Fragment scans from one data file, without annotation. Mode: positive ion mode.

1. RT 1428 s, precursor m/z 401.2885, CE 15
<pre>
  70.959; 1%
  80.948; 2%
  82.945; 1%
  115.125; 1%
  178.033; 1%
  181.961; 1%
  187.238; 1%
  195.976; 1%
  201.866; 1%
  214.917; 1%
  220.935; 2%
  232.929; 1%
  241.237; 1%
  243.153; 1%
  270.296; 1%
  284.073; 1%
  306.057; 1%
  359.331; 1%
  378.823; 2%
  383.124; 1%
  401.288; 100%
</pre>

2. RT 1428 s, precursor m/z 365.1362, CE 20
<pre>
  243.099; 2%
  365.136; 100%
</pre>

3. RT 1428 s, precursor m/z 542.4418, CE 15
<pre>
  53.904; 4%
  57.086; 4%
  59.892; 4%
  102.099; 3%
  149.099; 3%
  178.215; 7%
  199.133; 5%
  303.208; 3%
  307.945; 4%
  316.770; 4%
  446.430; 4%
  495.827; 4%
  525.306; 3%
  542.443; 100%
</pre>

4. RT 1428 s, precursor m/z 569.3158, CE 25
<pre>
  62.946; 1%
  71.061; 1%
  75.041; 1%
  78.026; 1%
  131.865; 1%
  176.206; 1%
  215.205; 1%
  249.967; 1%
  275.228; 1%
  288.761; 1%
  294.093; 1%
  303.086; 1%
  360.771; 1%
  391.084; 1%
  495.962; 1%
  535.166; 1%
  569.315; 100%
</pre>

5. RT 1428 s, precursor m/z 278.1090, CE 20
<pre>
  60.967; 4%
  80.948; 11%
  102.026; 3%
  141.163; 3%
  208.057; 4%
  213.923; 6%
  233.070; 17%
  234.074; 8%
  237.871; 4%
  240.846; 4%
  251.081; 6%
  254.895; 3%
  276.207; 2%
  278.110; 100%
</pre>

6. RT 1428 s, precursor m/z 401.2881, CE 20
<pre>
  80.948; 5%
  93.969; 2%
  121.116; 2%
  125.952; 2%
  153.978; 2%
  184.951; 1%
  207.257; 2%
  213.823; 1%
  214.917; 2%
  220.934; 4%
  232.929; 3%
  250.902; 2%
  266.844; 1%
  355.807; 2%
  365.777; 1%
  401.288; 100%
</pre>

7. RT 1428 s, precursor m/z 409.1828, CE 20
<pre>
  60.053; 1%
  80.911; 2%
  80.948; 17%
  90.977; 5%
  107.966; 2%
  159.926; 2%
  198.003; 1%
  220.934; 5%
  247.004; 3%
  311.297; 2%
  312.284; 2%
  324.799; 2%
  340.862; 2%
  344.798; 7%
  345.156; 4%
  350.892; 3%
  368.171; 2%
  385.800; 3%
  386.797; 6%
  402.109; 2%
  409.183; 100%
</pre>

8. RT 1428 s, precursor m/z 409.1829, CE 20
<pre>
  80.948; 7%
  90.977; 4%
  113.044; 2%
  159.143; 3%
  159.917; 2%
  178.228; 4%
  183.815; 2%
  210.138; 3%
  220.935; 12%
  247.904; 3%
  298.822; 3%
  344.799; 17%
  345.796; 12%
  362.809; 8%
  363.808; 4%
  367.789; 3%
  368.789; 4%
  385.800; 5%
  386.800; 15%
  409.182; 100%
</pre>

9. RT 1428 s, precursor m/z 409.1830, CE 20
<pre>
  52.925; 3%
  76.981; 3%
  80.948; 12%
  90.977; 3%
  107.966; 3%
  146.925; 3%
  178.226; 10%
  220.934; 8%
  323.651; 3%
  340.865; 3%
  344.797; 7%
  345.157; 4%
  345.796; 3%
  350.892; 4%
  385.800; 4%
  386.185; 3%
  386.799; 4%
  409.182; 100%
</pre>

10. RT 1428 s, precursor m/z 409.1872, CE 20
<pre>
  52.022; 2%
  62.945; 2%
  75.982; 2%
  80.948; 15%
  89.975; 2%
  90.977; 5%
  119.120; 2%
  156.099; 3%
  213.016; 3%
  220.934; 6%
  236.080; 3%
  298.819; 3%
  339.942; 2%
  340.866; 3%
  340.983; 3%
  344.799; 9%
  345.794; 3%
  362.808; 6%
  385.802; 4%
  386.799; 7%
  409.182; 100%
</pre>

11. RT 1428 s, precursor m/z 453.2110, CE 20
<pre>
  51.914; 1%
  71.077; 1%
  73.081; 2%
  76.886; 1%
  97.116; 1%
  251.897; 2%
  262.848; 2%
  275.826; 2%
  330.964; 2%
  399.467; 2%
  430.141; 4%
  448.148; 3%
  453.210; 100%
</pre>

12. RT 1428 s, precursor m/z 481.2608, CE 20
<pre>
  61.891; 2%
  66.952; 3%
  92.083; 3%
  97.099; 3%
  130.160; 2%
  142.124; 3%
  178.225; 6%
  301.878; 6%
  469.411; 4%
  481.263; 100%
</pre>

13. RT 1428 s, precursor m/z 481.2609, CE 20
<pre>
  53.917; 3%
  90.977; 4%
  178.228; 11%
  192.178; 3%
  204.883; 2%
  208.782; 3%
  301.876; 5%
  323.318; 2%
  344.029; 2%
  377.909; 2%
  444.893; 3%
  481.263; 100%
</pre>

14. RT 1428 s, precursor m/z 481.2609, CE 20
<pre>
  73.013; 3%
  76.996; 3%
  85.101; 3%
  89.060; 4%
  107.846; 3%
  183.003; 3%
  204.929; 3%
  213.162; 4%
  254.196; 3%
  379.119; 3%
  394.260; 3%
  438.944; 3%
  446.108; 2%
  458.169; 3%
  481.263; 100%
</pre>

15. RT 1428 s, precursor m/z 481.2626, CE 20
<pre>
  51.950; 3%
  54.994; 2%
  72.006; 2%
  89.060; 3%
  98.043; 3%
  116.866; 3%
  162.101; 3%
  174.219; 3%
  188.968; 3%
  440.019; 3%
  458.172; 3%
  481.263; 100%
</pre>

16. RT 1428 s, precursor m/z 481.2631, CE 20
<pre>
  76.101; 2%
  107.952; 2%
  121.106; 3%
  128.861; 3%
  133.086; 3%
  192.085; 3%
  204.226; 3%
  264.256; 3%
  333.989; 3%
  340.828; 2%
  385.784; 3%
  407.868; 4%
  457.146; 3%
  476.185; 2%
  481.263; 100%
</pre>

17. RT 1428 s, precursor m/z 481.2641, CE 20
<pre>
  107.973; 3%
  241.920; 3%
  262.015; 3%
  277.838; 3%
  301.876; 5%
  346.415; 3%
  394.264; 3%
  458.171; 3%
  481.263; 100%
</pre>

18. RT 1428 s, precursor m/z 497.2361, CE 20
<pre>
  65.975; 2%
  114.969; 3%
  217.861; 2%
  268.895; 3%
  269.129; 3%
  300.230; 3%
  379.774; 3%
  383.673; 3%
  390.674; 3%
  497.236; 100%
</pre>

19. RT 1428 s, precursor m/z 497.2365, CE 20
<pre>
  56.066; 3%
  99.940; 5%
  130.927; 5%
  133.086; 4%
  168.051; 6%
  191.093; 5%
  207.815; 3%
  219.935; 6%
  255.819; 6%
  329.132; 8%
  368.259; 6%
  384.296; 7%
  453.473; 4%
  497.237; 100%
</pre>

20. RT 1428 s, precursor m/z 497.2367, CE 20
<pre>
  58.032; 4%
  69.922; 3%
  80.948; 4%
  146.894; 4%
  152.001; 4%
  178.228; 11%
  214.012; 4%
  221.221; 4%
  231.121; 3%
  458.021; 3%
  497.237; 100%
</pre>

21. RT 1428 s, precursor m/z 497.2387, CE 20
<pre>
  52.928; 2%
  55.891; 2%
  65.931; 2%
  73.995; 3%
  100.948; 3%
  107.023; 3%
  119.048; 4%
  128.911; 3%
  148.923; 3%
  168.793; 3%
  199.965; 3%
  253.316; 3%
  277.210; 4%
  301.101; 3%
  314.851; 4%
  330.062; 3%
  377.801; 3%
  497.237; 100%
</pre>

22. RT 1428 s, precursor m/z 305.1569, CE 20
<pre>
  305.157; 100%
</pre>

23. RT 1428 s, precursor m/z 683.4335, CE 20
<pre>
  87.040; 21%
  89.056; 29%
  114.062; 67%
  133.083; 27%
  178.227; 46%
  227.198; 43%
  239.092; 26%
  299.059; 20%
  355.068; 23%
  356.068; 36%
  359.026; 23%
  360.027; 23%
  429.086; 67%
  430.088; 100%
  431.085; 49%
</pre>

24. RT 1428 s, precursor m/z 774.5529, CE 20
<pre>
  59.049; 3%
  71.086; 1%
  89.060; 3%
  92.973; 2%
  101.060; 100%
  114.044; 2%
  117.091; 4%
  128.951; 2%
  159.101; 4%
  217.144; 2%
  218.061; 2%
  254.734; 2%
  300.796; 2%
  319.299; 2%
  347.873; 2%
  394.935; 1%
  407.817; 2%
  414.146; 2%
  425.515; 2%
  514.864; 2%
  627.315; 2%
</pre>

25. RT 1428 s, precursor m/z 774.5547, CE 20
<pre>
  54.065; 2%
  59.049; 3%
  80.079; 1%
  100.970; 1%
  101.060; 100%
  159.102; 5%
  187.920; 3%
  217.144; 3%
  222.110; 3%
  348.403; 2%
  360.739; 3%
  540.774; 2%
  687.907; 3%
  749.609; 2%
  754.773; 3%
</pre>

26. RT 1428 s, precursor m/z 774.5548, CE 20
<pre>
  59.049; 4%
  64.002; 2%
  89.060; 3%
  101.060; 100%
  117.091; 3%
  159.102; 4%
  202.188; 2%
  217.144; 3%
  241.819; 2%
  282.247; 2%
  290.279; 2%
  304.796; 2%
  373.400; 3%
  416.238; 3%
  426.391; 2%
  468.391; 2%
  531.109; 3%
  596.003; 2%
  651.524; 1%
  752.677; 3%
  764.254; 2%
  768.328; 3%
</pre>

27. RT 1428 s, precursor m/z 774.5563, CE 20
<pre>
  64.025; 2%
  89.060; 2%
  101.060; 100%
  133.086; 3%
  135.834; 1%
  159.102; 4%
  182.191; 2%
  217.143; 5%
  233.176; 2%
  302.709; 2%
  341.176; 2%
  426.421; 2%
  437.294; 2%
  544.127; 2%
  728.436; 2%
</pre>

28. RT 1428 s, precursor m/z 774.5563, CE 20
<pre>
  59.049; 5%
  89.060; 5%
  94.007; 2%
  101.060; 100%
  117.091; 4%
  159.102; 4%
  175.133; 3%
  177.112; 3%
  178.226; 3%
  184.972; 2%
  217.144; 2%
  238.169; 2%
  300.154; 2%
  315.299; 2%
  325.868; 2%
  326.703; 2%
  360.728; 2%
  413.438; 2%
  423.484; 2%
  426.998; 2%
  517.361; 2%
  517.994; 2%
</pre>

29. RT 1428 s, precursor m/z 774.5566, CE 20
<pre>
  59.049; 4%
  60.972; 2%
  83.118; 2%
  83.892; 3%
  89.060; 3%
  99.899; 3%
  101.060; 100%
  117.091; 3%
  126.043; 2%
  151.126; 3%
  159.101; 5%
  177.113; 4%
  178.229; 8%
  183.045; 3%
  216.124; 3%
  217.144; 4%
  377.293; 3%
  473.862; 3%
  491.285; 3%
  506.996; 3%
  595.511; 3%
  738.385; 3%
</pre>

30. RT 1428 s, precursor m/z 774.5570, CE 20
<pre>
  51.060; 3%
  59.049; 4%
  89.060; 4%
  95.074; 2%
  101.060; 100%
  159.102; 5%
  178.213; 4%
  227.838; 4%
  252.221; 3%
  432.752; 4%
  510.536; 2%
  519.520; 3%
  523.286; 4%
  562.264; 3%
  754.907; 4%
</pre>

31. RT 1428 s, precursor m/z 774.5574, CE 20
<pre>
  59.049; 3%
  101.060; 100%
  117.091; 4%
  133.087; 2%
  159.102; 4%
  177.112; 2%
  181.196; 2%
  212.936; 1%
  216.249; 1%
  217.144; 3%
  229.078; 2%
  233.174; 1%
  322.296; 1%
  346.692; 2%
  414.331; 2%
  416.263; 2%
  475.530; 2%
  584.191; 2%
</pre>

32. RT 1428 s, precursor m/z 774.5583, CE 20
<pre>
  59.049; 3%
  80.014; 2%
  84.953; 2%
  101.060; 100%
  117.091; 3%
  159.102; 3%
  175.134; 2%
  177.112; 2%
  182.184; 2%
  196.936; 2%
  201.191; 2%
  219.098; 2%
  264.216; 2%
  270.272; 2%
  299.690; 2%
  307.839; 2%
  392.057; 2%
  411.997; 2%
  451.289; 2%
  539.728; 2%
  735.169; 2%
  759.403; 2%
</pre>

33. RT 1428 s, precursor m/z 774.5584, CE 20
<pre>
  51.973; 2%
  52.924; 1%
  59.049; 5%
  82.993; 2%
  89.060; 3%
  101.060; 100%
  117.091; 5%
  133.086; 4%
  159.102; 3%
  210.802; 3%
  314.171; 3%
  335.867; 3%
  421.880; 3%
  423.339; 3%
  439.989; 4%
  544.204; 3%
  560.513; 2%
  592.832; 3%
  614.680; 3%
</pre>

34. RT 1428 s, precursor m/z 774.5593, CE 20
<pre>
  59.049; 4%
  89.060; 4%
  101.060; 100%
  117.091; 3%
  143.973; 2%
  175.134; 3%
  177.113; 5%
  189.206; 2%
  200.207; 3%
  207.095; 3%
  288.139; 3%
  407.766; 3%
  446.049; 3%
  446.782; 3%
  456.358; 4%
  503.778; 3%
  568.527; 3%
  618.380; 3%
  720.338; 3%
</pre>

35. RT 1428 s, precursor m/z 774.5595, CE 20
<pre>
  59.049; 4%
  89.060; 3%
  98.913; 2%
  101.060; 100%
  116.002; 3%
  154.084; 3%
  159.102; 4%
  169.154; 2%
  178.211; 3%
  217.144; 4%
  226.096; 3%
  233.175; 3%
  244.813; 4%
  244.967; 2%
  454.320; 3%
  497.532; 3%
  504.451; 2%
  523.916; 3%
  566.896; 3%
  608.658; 2%
  683.521; 3%
  722.397; 3%
</pre>

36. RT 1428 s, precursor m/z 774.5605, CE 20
<pre>
  59.049; 4%
  89.060; 2%
  101.060; 100%
  117.091; 4%
  137.839; 2%
  152.826; 2%
  155.827; 2%
  159.102; 4%
  178.225; 8%
  217.144; 3%
  291.218; 2%
  326.321; 2%
  380.997; 2%
  390.888; 2%
  479.210; 2%
</pre>

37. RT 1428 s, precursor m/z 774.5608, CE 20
<pre>
  59.049; 3%
  89.060; 2%
  101.060; 100%
  117.091; 3%
  130.952; 2%
  133.086; 3%
  159.102; 4%
  175.133; 3%
  193.171; 2%
  217.145; 3%
  272.303; 2%
  302.856; 2%
  390.831; 2%
  398.326; 2%
  418.277; 2%
  421.376; 2%
  548.972; 2%
  556.522; 2%
  612.703; 2%
  675.581; 2%
  712.741; 2%
  754.812; 3%
</pre>

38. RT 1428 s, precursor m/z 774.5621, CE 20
<pre>
  59.049; 4%
  69.905; 2%
  89.060; 1%
  101.060; 100%
  117.091; 4%
  120.846; 1%
  140.936; 2%
  159.102; 4%
  211.791; 2%
  347.667; 2%
  389.477; 3%
  438.163; 2%
  633.919; 2%
  676.352; 2%
</pre>

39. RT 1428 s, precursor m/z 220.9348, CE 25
<pre>
  67.083; 3%
  70.909; 1%
  80.948; 6%
  89.060; 4%
  90.055; 5%
  90.977; 100%
  104.087; 1%
  123.080; 3%
  137.059; 2%
  156.970; 3%
  161.133; 4%
  170.908; 1%
  175.112; 4%
  175.149; 3%
  180.000; 3%
  180.092; 3%
  183.176; 2%
  188.111; 2%
  198.025; 5%
  203.080; 2%
  203.118; 3%
</pre>

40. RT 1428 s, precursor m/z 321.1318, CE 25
<pre>
  80.948; 4%
  84.960; 5%
  136.048; 4%
  141.088; 4%
  146.982; 60%
  152.947; 4%
  184.889; 4%
  189.043; 9%
  203.043; 7%
  207.054; 5%
  221.055; 27%
  233.070; 33%
  251.079; 7%
  256.845; 28%
  257.843; 14%
  259.085; 4%
  274.855; 25%
  275.854; 14%
  275.870; 4%
  277.096; 31%
  303.141; 7%
  321.129; 100%
</pre>

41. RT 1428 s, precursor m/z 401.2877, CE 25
<pre>
  51.934; 2%
  52.954; 2%
  53.029; 1%
  55.011; 2%
  64.978; 1%
  80.948; 6%
  81.874; 1%
  82.945; 3%
  85.972; 2%
  90.977; 3%
  154.069; 2%
  178.225; 2%
  185.207; 2%
  214.918; 2%
  220.935; 3%
  232.929; 4%
  250.939; 2%
  355.807; 3%
  360.841; 2%
  374.049; 2%
  401.289; 100%
</pre>

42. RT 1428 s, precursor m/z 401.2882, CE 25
<pre>
  60.060; 2%
  80.948; 13%
  82.945; 7%
  90.977; 4%
  99.134; 2%
  174.880; 3%
  184.889; 3%
  193.826; 2%
  214.917; 7%
  218.860; 3%
  232.928; 9%
  272.156; 3%
  280.863; 4%
  314.869; 4%
  355.038; 3%
  355.808; 10%
  370.091; 3%
  401.289; 100%
</pre>

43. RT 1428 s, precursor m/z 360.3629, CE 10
<pre>
  220.935; 1%
  360.363; 100%
</pre>

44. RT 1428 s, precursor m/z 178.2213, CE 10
<pre>
  88.022; 17%
  113.964; 13%
  127.980; 3%
  136.925; 22%
  137.923; 35%
  137.964; 30%
  153.937; 2%
  154.936; 94%
  155.933; 62%
  155.975; 100%
  172.946; 8%
</pre>

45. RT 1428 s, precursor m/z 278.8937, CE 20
<pre>
  57.070; 2%
  80.948; 100%
  90.977; 15%
  95.049; 5%
  107.967; 3%
  149.023; 27%
  153.091; 3%
  175.817; 2%
  184.233; 2%
  184.889; 2%
  185.074; 7%
  187.818; 3%
  191.081; 4%
  198.148; 2%
  210.906; 4%
  211.025; 29%
  219.057; 6%
  221.190; 3%
  229.036; 30%
  233.070; 12%
  255.881; 4%
  261.222; 2%
</pre>

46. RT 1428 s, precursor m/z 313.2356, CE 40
<pre>
  80.948; 4%
  84.960; 46%
  91.054; 4%
  100.967; 4%
  102.971; 12%
  116.972; 3%
  117.980; 8%
  120.981; 7%
  125.987; 9%
  140.996; 4%
  143.997; 6%
  176.939; 3%
  192.911; 20%
  210.922; 23%
  215.927; 8%
  218.905; 6%
  233.938; 16%
  238.916; 3%
  256.953; 3%
  266.913; 3%
  267.929; 3%
  313.236; 100%
</pre>

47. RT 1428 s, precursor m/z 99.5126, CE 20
<pre>
  55.054; 2%
  56.965; 8%
  57.935; 100%
  58.029; 2%
  58.933; 33%
  60.044; 2%
  69.034; 2%
  71.049; 1%
  75.946; 2%
  82.065; 5%
  83.086; 2%
  93.956; 2%
</pre>

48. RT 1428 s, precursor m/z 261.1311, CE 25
<pre>
  260.130; 1%
  261.131; 100%
</pre>

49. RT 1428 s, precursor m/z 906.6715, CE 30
<pre>
  57.028; 12%
  59.044; 100%
  81.065; 2%
  87.039; 5%
  97.060; 2%
  99.076; 6%
  101.091; 3%
  114.061; 2%
  115.071; 9%
  117.086; 32%
  157.118; 2%
  175.128; 5%
  283.015; 4%
  286.986; 11%
  359.025; 1%
</pre>

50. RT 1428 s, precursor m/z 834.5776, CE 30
<pre>
  87.039; 4%
  89.055; 25%
  103.034; 1%
  131.066; 1%
  133.081; 13%
  177.108; 2%
  227.197; 100%
  228.200; 4%
</pre>

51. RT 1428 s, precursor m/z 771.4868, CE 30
<pre>
  81.069; 2%
  86.096; 2%
  87.043; 1%
  89.059; 8%
  93.069; 3%
  95.085; 3%
  109.100; 2%
  121.064; 11%
  133.085; 5%
  165.090; 4%
  178.229; 4%
  184.073; 22%
  195.002; 3%
  195.099; 8%
  243.119; 1%
  489.357; 3%
  493.388; 1%
  515.370; 3%
  771.486; 100%
</pre>

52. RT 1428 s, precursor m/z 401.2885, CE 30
<pre>
  55.891; 2%
  77.927; 3%
  80.948; 17%
  82.945; 8%
  90.977; 8%
  153.021; 2%
  178.033; 18%
  178.226; 6%
  188.919; 6%
  206.930; 9%
  214.918; 19%
  232.928; 34%
  250.938; 6%
  275.189; 5%
  294.854; 4%
  370.926; 4%
  374.654; 5%
  378.440; 4%
  401.288; 100%
</pre>

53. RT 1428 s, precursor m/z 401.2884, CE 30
<pre>
  53.961; 1%
  67.937; 1%
  80.948; 7%
  82.945; 2%
  83.962; 1%
  90.076; 1%
  90.977; 2%
  98.021; 1%
  111.040; 1%
  178.032; 3%
  232.929; 1%
  243.974; 1%
  276.866; 1%
  309.899; 1%
  316.988; 1%
  401.288; 100%
</pre>

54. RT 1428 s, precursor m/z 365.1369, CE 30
<pre>
  80.948; 6%
  82.945; 3%
  84.960; 2%
  90.977; 6%
  141.983; 2%
  161.132; 5%
  178.226; 7%
  206.929; 2%
  207.054; 3%
  214.918; 2%
  222.900; 2%
  232.928; 4%
  233.070; 5%
  240.910; 3%
  243.099; 8%
  277.096; 4%
  277.865; 3%
  321.122; 3%
  335.849; 2%
  341.797; 3%
  348.674; 2%
  365.136; 100%
</pre>

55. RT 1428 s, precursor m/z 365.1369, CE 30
<pre>
  80.948; 16%
  82.945; 4%
  90.977; 8%
  98.919; 3%
  152.947; 3%
  164.829; 3%
  178.225; 6%
  184.889; 3%
  203.053; 4%
  206.929; 3%
  214.918; 4%
  232.928; 6%
  233.070; 5%
  243.099; 4%
  248.936; 3%
  259.852; 3%
  287.874; 3%
  295.896; 3%
  321.122; 5%
  347.211; 4%
  355.761; 3%
  365.136; 100%
</pre>

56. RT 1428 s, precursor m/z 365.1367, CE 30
<pre>
  80.948; 10%
  84.960; 5%
  90.977; 7%
  132.903; 3%
  151.013; 3%
  159.117; 3%
  184.889; 3%
  203.052; 3%
  206.929; 4%
  222.899; 3%
  224.940; 3%
  232.928; 10%
  233.070; 5%
  243.100; 6%
  250.938; 4%
  259.159; 3%
  277.096; 7%
  303.185; 3%
  329.201; 3%
  331.816; 3%
  339.091; 3%
  365.137; 100%
</pre>

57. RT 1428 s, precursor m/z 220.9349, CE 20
<pre>
  80.948; 3%
  89.060; 5%
  90.055; 2%
  90.977; 100%
  156.969; 2%
  198.024; 5%
</pre>

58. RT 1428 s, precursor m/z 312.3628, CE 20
<pre>
  248.901; 1%
  312.363; 100%
</pre>

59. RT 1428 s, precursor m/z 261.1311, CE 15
<pre>
  261.131; 100%
</pre>

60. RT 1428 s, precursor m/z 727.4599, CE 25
<pre>
  727.460; 100%
</pre>

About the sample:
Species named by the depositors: Homo sapiens
Dataset: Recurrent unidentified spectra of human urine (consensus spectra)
